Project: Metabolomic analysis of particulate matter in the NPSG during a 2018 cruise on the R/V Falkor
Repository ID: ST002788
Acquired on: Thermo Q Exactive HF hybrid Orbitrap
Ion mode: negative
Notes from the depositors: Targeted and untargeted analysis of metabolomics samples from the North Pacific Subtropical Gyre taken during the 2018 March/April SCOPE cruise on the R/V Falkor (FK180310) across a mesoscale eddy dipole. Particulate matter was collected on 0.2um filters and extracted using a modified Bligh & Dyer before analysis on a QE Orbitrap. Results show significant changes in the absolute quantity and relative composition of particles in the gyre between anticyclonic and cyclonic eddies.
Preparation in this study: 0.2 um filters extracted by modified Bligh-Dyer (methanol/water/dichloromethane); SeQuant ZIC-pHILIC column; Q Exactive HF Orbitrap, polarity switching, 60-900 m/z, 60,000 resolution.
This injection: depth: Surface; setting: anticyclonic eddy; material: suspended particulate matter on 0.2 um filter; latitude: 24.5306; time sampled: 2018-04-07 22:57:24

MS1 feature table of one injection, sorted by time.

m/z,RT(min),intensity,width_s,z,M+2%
121.051,11.83,4.0e5,9,-,-
121.040,11.83,1.4e5,22,-,-
60.967,11.84,4.4e5,4,-,-
148.051,11.86,5.0e5,5,-,-
122.035,11.86,4.5e5,9,-,-
163.062,11.86,4.4e5,5,-,-
189.077,11.86,3.1e5,5,-,-
98.024,11.86,2.7e5,34,-,-
110.035,11.86,2.4e5,22,-,-
162.066,11.86,2.0e5,22,-,-
97.040,11.86,1.8e5,11,-,-
160.051,11.86,1.6e5,9,-,-
61.009,11.86,1.5e5,22,-,-
173.082,11.86,1.4e5,27,-,-
198.078,11.86,1.4e5,15,-,-
61.027,11.90,2.7e5,32,-,-
93.008,11.92,2.3e5,13,-,-
149.046,11.92,1.5e5,11,-,-
80.011,11.92,1.2e5,23,-,-
134.981,11.93,6.9e5,66,-,-
136.051,11.93,4.0e5,16,-,-
95.024,11.93,3.1e5,5,-,-
125.899,11.93,2.9e5,50,-,-
108.019,11.93,2.3e5,13,-,-
133.013,11.95,1.1e5,10,-,-
128.034,11.96,1.5e5,20,-,-
227.319,11.96,1.4e5,9,-,-
160.978,11.98,1.0e5,23,-,-
95.957,11.98,9.6e4,11,-,-
60.016,11.99,1.0e5,12,-,-
257.939,11.99,1.0e5,11,-,-
60.967,12.01,2.0e5,6,-,-
172.957,12.02,1.3e5,54,-,-
173.008,12.04,2.5e5,18,-,-
237.124,12.04,9.8e4,30,-,-
60.869,12.06,5.2e5,14,-,-
117.003,12.06,1.4e5,52,-,-
61.009,12.06,1.4e5,27,-,-
94.963,12.07,1.2e5,66,-,-
116.928,12.07,8.6e4,18,-,-
165.019,12.09,3.2e5,23,-,-
135.982,12.13,1.4e5,19,-,-
231.087,12.13,1.4e5,65,-,-
118.040,12.15,2.7e5,12,-,-
245.103,12.15,1.2e5,44,-,-
131.035,12.16,3.6e5,5,-,-
112.998,12.16,1.0e5,55,-,-
60.974,12.18,1.9e5,43,-,-
174.940,12.18,1.1e5,5,-,-
149.962,12.19,1.7e5,87,-,-
61.002,12.21,3.0e5,10,-,-
113.060,12.21,1.0e5,15,-,-
129.055,12.22,4.1e5,129,-,-
156.942,12.22,1.6e5,68,-,-
115.003,12.22,1.4e5,38,-,-
256.947,12.22,1.0e5,28,-,-
61.036,12.24,1.9e5,24,-,-
61.010,12.24,1.8e5,24,-,-
60.975,12.24,1.6e5,27,-,-
97.065,12.24,1.3e5,27,-,-
96.976,12.24,1.1e5,16,-,-
66.009,12.25,3.5e5,10,-,-
147.067,12.25,3.2e5,5,-,-
74.024,12.25,1.8e5,100,-,-
198.078,12.25,1.7e5,11,-,-
172.062,12.25,1.6e5,10,-,-
121.040,12.25,1.5e5,10,-,-
138.066,12.25,1.4e5,30,-,-
146.035,12.25,1.2e5,8,-,-
136.076,12.25,1.1e5,23,-,-
97.040,12.25,9.5e4,8,-,-
60.869,12.27,4.7e5,4,-,-
206.952,12.27,3.6e5,133,-,-
199.170,12.27,2.7e5,138,-,-
60.967,12.28,4.8e5,13,-,-
133.013,12.28,3.7e5,22,-,-
227.321,12.28,1.7e5,21,-,-
128.034,12.28,1.1e5,10,-,-
184.007,12.28,8.8e4,9,-,-
171.138,12.30,1.9e5,16,-,-
217.108,12.30,1.1e5,11,-,-
152.046,12.30,9.8e4,20,-,-
110.933,12.30,9.1e4,11,-,-
158.007,12.34,1.5e5,21,-,-
96.008,12.34,1.3e5,33,-,-
80.011,12.34,9.1e4,5,-,-
93.033,12.36,2.9e5,54,-,-
117.055,12.36,9.3e4,16,-,-
102.988,12.37,3.0e5,61,-,-
172.976,12.37,1.7e5,108,-,-
201.113,12.39,1.3e5,19,-,-
219.087,12.39,1.3e5,33,-,-
227.323,12.40,1.6e5,6,-,-
208.950,12.40,1.2e5,17,-,-
120.056,12.42,4.8e5,6,-,-
87.008,12.42,3.8e5,59,-,-
140.965,12.42,3.3e5,170,-,-
150.066,12.42,3.0e5,5,-,-
172.062,12.42,2.6e5,13,-,-
61.003,12.42,2.3e5,18,-,-
207.953,12.42,1.0e5,6,-,-
91.029,12.43,6.7e5,23,-,-
118.040,12.43,6.1e5,5,-,-
131.035,12.43,5.9e5,4,-,-
130.040,12.43,5.2e5,5,-,-
134.035,12.43,4.8e5,6,-,-
171.067,12.43,4.3e5,5,-,-
157.051,12.43,4.2e5,5,-,-
163.062,12.43,4.1e5,5,-,-
148.051,12.43,4.1e5,5,-,-
105.045,12.43,3.7e5,6,-,-
186.078,12.43,3.0e5,6,-,-
133.051,12.43,2.9e5,5,-,-
147.067,12.43,2.7e5,8,-,-
60.957,12.43,2.1e5,6,-,-
185.082,12.43,2.0e5,29,-,-
198.078,12.43,1.8e5,10,-,-
160.051,12.43,1.6e5,9,-,-
137.035,12.43,1.4e5,40,-,-
96.056,12.43,1.1e5,6,-,-
133.984,12.45,6.8e5,190,-,-
159.066,12.45,4.1e5,11,-,-
187.062,12.45,2.4e5,9,-,-
125.899,12.45,2.3e5,9,-,-
201.077,12.45,1.5e5,77,-,-
190.073,12.45,1.4e5,7,-,-
233.103,12.45,1.2e5,7,-,-
174.940,12.46,1.1e5,20,-,-
185.154,12.48,1.3e5,36,-,-
61.027,12.51,2.5e5,27,-,-
60.979,12.51,1.2e5,24,-,-
72.008,12.51,9.6e4,8,-,-
149.994,12.52,1.2e5,43,-,-
94.963,12.52,1.1e5,5,-,-
65.013,12.54,4.3e5,8,-,-
66.009,12.54,3.6e5,7,-,-
214.070,12.54,2.9e5,139,-,-
125.035,12.54,1.6e5,14,-,-
111.055,12.54,1.6e5,58,-,-
64.000,12.54,1.1e5,9,-,-
257.939,12.54,9.9e4,11,-,-
87.019,12.55,8.9e4,11,-,-
61.115,12.57,6.3e5,20,-,-
60.870,12.57,5.7e5,11,-,-
135.982,12.57,1.2e5,37,-,-
113.060,12.57,9.0e4,9,-,-
101.023,12.58,2.9e5,23,-,-
128.034,12.58,9.8e4,12,-,-
61.009,12.60,1.9e5,18,-,-
233.103,12.60,1.0e5,4,-,-
60.947,12.61,3.1e5,159,-,-
61.036,12.61,2.4e5,25,-,-
61.027,12.61,1.8e5,9,-,-
243.124,12.63,1.4e5,31,-,-
187.097,12.63,1.1e5,23,-,-
101.060,12.64,2.6e5,191,-,-
171.102,12.64,2.2e5,62,-,-
237.124,12.66,8.7e4,14,-,-
125.899,12.69,2.3e5,10,-,-
96.056,12.69,1.1e5,6,-,-
160.978,12.69,1.0e5,14,-,-
131.035,12.72,4.1e5,6,-,-
213.149,12.72,1.5e5,84,-,-
90.009,12.72,1.5e5,5,-,-
160.051,12.72,1.3e5,7,-,-
198.078,12.72,1.3e5,4,-,-
227.201,12.72,1.3e5,24,-,-
60.869,12.73,4.9e5,12,-,-
101.034,12.73,1.5e5,54,-,-
94.963,12.73,1.4e5,12,-,-
119.024,12.73,1.1e5,11,-,-
157.015,12.75,1.8e5,73,-,-
187.062,12.75,1.7e5,10,-,-
83.993,12.75,1.2e5,30,-,-
117.055,12.75,9.2e4,10,-,-
207.953,12.76,1.0e5,13,-,-
128.034,12.76,9.4e4,7,-,-
60.958,12.78,2.0e5,12,-,-
158.007,12.78,1.4e5,10,-,-
208.950,12.79,9.9e4,5,-,-
201.113,12.79,9.3e4,7,-,-
61.010,12.82,1.4e5,10,-,-
129.091,12.84,1.9e5,97,-,-
135.944,12.84,1.7e5,31,-,-
103.039,12.84,1.5e5,33,-,-
163.062,12.86,4.3e5,5,-,-
122.035,12.86,4.1e5,5,-,-
171.067,12.86,4.1e5,5,-,-
130.040,12.86,3.9e5,6,-,-
75.008,12.86,3.1e5,8,-,-
61.027,12.86,2.2e5,15,-,-
93.008,12.86,2.0e5,14,-,-
124.051,12.86,1.8e5,9,-,-
173.082,12.86,1.6e5,8,-,-
149.008,12.86,1.5e5,6,-,-
115.075,12.87,4.7e5,195,-,-
210.908,12.87,2.9e5,4,-,-
91.021,12.87,2.7e5,102,-,-
114.935,12.89,3.2e5,129,-,-
176.932,12.89,2.4e5,4,-,-
68.013,12.90,6.2e5,13,-,-
136.051,12.90,4.8e5,6,-,-
256.877,12.90,4.6e5,4,-,-
81.045,12.90,4.4e5,9,-,-
82.029,12.90,3.9e5,16,-,-
164.934,12.92,3.4e5,4,-,-
352.812,12.92,2.4e5,4,-,-
123.901,12.93,6.5e5,36,-,-
60.869,12.93,5.4e5,6,-,-
435.801,12.93,2.6e5,5,-,-
337.906,12.95,5.7e5,139,-,-
131.035,12.97,5.9e5,5,-,-
103.998,12.97,3.6e5,9,-,-
115.039,12.99,3.7e5,146,-,-
254.894,12.99,2.2e5,7,-,-
97.029,13.00,7.0e5,18,-,-
170.883,13.02,2.3e5,6,-,-
850.838,13.03,5.2e5,20,-,-
97.965,13.03,4.7e5,5,-,-
740.789,13.05,5.5e5,26,-,-
227.324,13.05,5.4e5,8,-,-
178.912,13.05,3.4e5,4,-,-
195.630,13.05,3.3e5,7,-,-
659.847,13.05,3.0e5,10,-,-
627.790,13.06,6.0e5,22,-,-
644.817,13.06,5.9e5,27,-,-
550.744,13.06,4.2e5,26,-,-
194.228,13.06,3.9e5,7,-,-
752.871,13.06,3.8e5,16,-,-
115.039,13.08,4.8e5,7,-,-
227.318,13.08,4.5e5,13,-,-
412.846,13.08,4.1e5,20,-,-
100.954,13.10,6.0e5,22,-,-
512.796,13.10,5.9e5,23,-,-
529.823,13.10,5.3e5,20,-,-
96.888,13.13,6.8e5,19,-,-
526.777,13.14,4.9e5,28,-,-
218.905,13.14,4.6e5,37,-,-
334.835,13.14,4.4e5,28,-,-
96.924,13.14,3.9e5,15,-,-
198.918,13.16,6.8e5,15,-,-
97.047,13.16,5.8e5,25,-,-
227.322,13.17,5.8e5,28,-,-
198.927,13.17,5.5e5,25,-,-
87.008,13.17,4.7e5,31,-,-
759.812,13.19,4.5e5,11,-,-
178.912,13.19,3.9e5,8,-,-
622.847,13.20,2.9e5,7,-,-
227.319,13.22,5.0e5,7,-,-
157.051,13.22,2.8e5,8,-,-
60.983,13.23,6.9e5,9,-,-
123.901,13.28,5.7e5,104,-,-
148.051,13.32,4.7e5,8,-,-
262.903,13.32,3.7e5,30,-,-
73.028,13.32,2.9e5,29,-,-
115.075,13.34,5.7e5,76,-,-
129.055,13.34,4.7e5,57,-,-
256.236,13.34,4.4e5,147,-,-
96.889,13.34,4.4e5,22,-,-
112.984,13.35,6.1e5,41,-,-
117.018,13.35,5.9e5,26,-,-
195.630,13.35,2.7e5,6,-,-
60.983,13.37,5.7e5,6,-,-
60.869,13.37,5.2e5,25,-,-
161.081,13.37,3.4e5,8,-,-
84.008,13.37,2.5e5,14,-,-
96.994,13.37,2.2e5,9,-,-
75.008,13.38,4.9e5,23,-,-
236.884,13.41,2.7e5,24,-,-
89.023,13.41,1.7e5,6,-,-
143.107,13.43,3.3e5,108,-,-
199.170,13.43,2.5e5,7,-,-
170.883,13.45,4.2e5,42,-,-
227.317,13.45,2.6e5,11,-,-
114.935,13.45,2.4e5,6,-,-
435.801,13.45,2.3e5,24,-,-
195.630,13.45,1.7e5,4,-,-
436.797,13.48,4.4e5,13,-,-
338.831,13.48,3.5e5,21,-,-
100.954,13.48,2.5e5,11,-,-
121.028,13.48,2.3e5,25,-,-
253.874,13.49,1.9e5,16,-,-
234.870,13.49,1.7e5,22,-,-
214.070,13.51,3.3e5,20,-,-
177.077,13.51,1.7e5,7,-,-
60.869,13.52,5.8e5,9,-,-
61.115,13.52,5.8e5,38,-,-
215.092,13.54,1.9e5,67,-,-
162.067,13.54,1.8e5,11,-,-
148.051,13.55,5.0e5,6,-,-
134.035,13.55,3.9e5,15,-,-
122.035,13.55,3.6e5,10,-,-
147.067,13.55,2.8e5,7,-,-
219.175,13.55,1.8e5,5,-,-
157.051,13.57,3.4e5,7,-,-
186.078,13.57,2.2e5,21,-,-
184.007,13.57,1.6e5,7,-,-
61.017,13.58,5.3e5,8,-,-
103.998,13.58,4.2e5,27,-,-
268.851,13.58,2.2e5,14,-,-
65.013,13.60,6.0e5,9,-,-
136.051,13.60,5.0e5,8,-,-
97.010,13.60,4.9e5,8,-,-
68.013,13.60,4.8e5,10,-,-
133.051,13.60,4.3e5,13,-,-
171.067,13.60,4.0e5,7,-,-
107.043,13.60,3.4e5,5,-,-
65.997,13.60,3.3e5,6,-,-
90.009,13.60,3.2e5,18,-,-
93.008,13.60,3.2e5,7,-,-
352.812,13.60,2.7e5,21,-,-
175.062,13.60,2.6e5,9,-,-
325.850,13.60,1.8e5,10,-,-
234.907,13.61,2.1e5,14,-,-
99.044,13.63,2.7e5,18,-,-
96.870,13.63,1.7e5,14,-,-
258.874,13.64,1.9e5,18,-,-
74.024,13.64,1.6e5,26,-,-
336.834,13.66,5.8e5,44,-,-
60.870,13.66,5.0e5,9,-,-
88.987,13.66,3.5e5,24,-,-
61.027,13.66,2.7e5,26,-,-
97.030,13.66,2.1e5,15,-,-
254.894,13.66,2.0e5,23,-,-
84.008,13.66,1.8e5,19,-,-
147.029,13.66,1.7e5,96,-,-
118.040,13.67,5.6e5,9,-,-
121.051,13.67,5.1e5,7,-,-
76.969,13.67,3.0e5,74,-,-
227.319,13.67,2.2e5,27,-,-
173.082,13.67,2.0e5,6,-,-
105.045,13.69,4.9e5,8,-,-
60.957,13.69,2.8e5,36,-,-
199.170,13.69,2.7e5,14,-,-
346.872,13.69,2.7e5,65,-,-
249.970,13.69,2.2e5,33,-,-
61.027,13.70,2.0e5,9,-,-
61.036,13.72,2.2e5,36,-,-
97.047,13.72,1.7e5,14,-,-
213.149,13.72,1.6e5,23,-,-
256.877,13.75,5.5e5,23,-,-
164.934,13.75,3.7e5,39,-,-
154.913,13.75,1.5e5,20,-,-
61.017,13.76,3.0e5,12,-,-
112.998,13.78,1.4e5,10,-,-
60.967,13.79,6.1e5,31,-,-
96.977,13.79,5.4e5,15,-,-
115.039,13.79,4.0e5,234,-,-
274.888,13.79,2.4e5,25,-,-
129.018,13.79,2.0e5,64,-,-
325.849,13.79,1.9e5,6,-,-
272.855,13.81,3.0e5,24,-,-
127.039,13.81,2.6e5,26,-,-
227.323,13.81,2.6e5,8,-,-
103.003,13.81,1.2e5,22,-,-
117.055,13.81,1.0e5,5,-,-
68.013,13.82,4.5e5,5,-,-
65.013,13.82,3.9e5,5,-,-
138.943,13.82,1.3e5,20,-,-
220.890,13.82,9.5e4,5,-,-
238.879,13.84,2.9e5,28,-,-
158.007,13.84,1.1e5,9,-,-
210.908,13.85,3.5e5,27,-,-
161.081,13.85,2.6e5,30,-,-
185.154,13.87,1.3e5,5,-,-
257.878,13.90,1.8e5,15,-,-
103.039,13.90,1.5e5,8,-,-
196.885,13.90,1.3e5,8,-,-
184.007,13.90,8.9e4,10,-,-
214.917,13.90,8.8e4,6,-,-
60.956,13.91,2.1e5,15,-,-
95.979,13.91,1.4e5,59,-,-
60.979,13.91,1.2e5,11,-,-
60.869,13.93,5.3e5,14,-,-
176.932,13.93,2.9e5,23,-,-
219.175,13.93,2.7e5,16,-,-
96.714,13.93,1.6e5,6,-,-
83.049,13.93,1.1e5,14,-,-
61.017,13.94,4.9e5,6,-,-
61.027,13.96,2.4e5,23,-,-
125.035,13.96,1.8e5,14,-,-
60.975,13.96,1.4e5,8,-,-
348.870,13.97,2.1e5,38,-,-
149.994,13.97,1.2e5,51,-,-
90.009,13.99,2.3e5,9,-,-
203.092,13.99,1.6e5,32,-,-
61.009,13.99,1.3e5,33,-,-
184.062,13.99,1.2e5,9,-,-
205.072,14.00,2.3e5,90,-,-
154.913,14.00,9.3e4,10,-,-
117.055,14.00,8.5e4,7,-,-
130.040,14.02,3.6e5,11,-,-
107.043,14.03,3.7e5,11,-,-
114.935,14.03,3.0e5,134,-,-
189.077,14.03,2.2e5,10,-,-
284.268,14.03,2.2e5,44,-,-
108.936,14.03,2.0e5,54,-,-
216.089,14.03,1.1e5,8,-,-
87.019,14.03,9.8e4,6,-,-
133.059,14.03,9.5e4,10,-,-
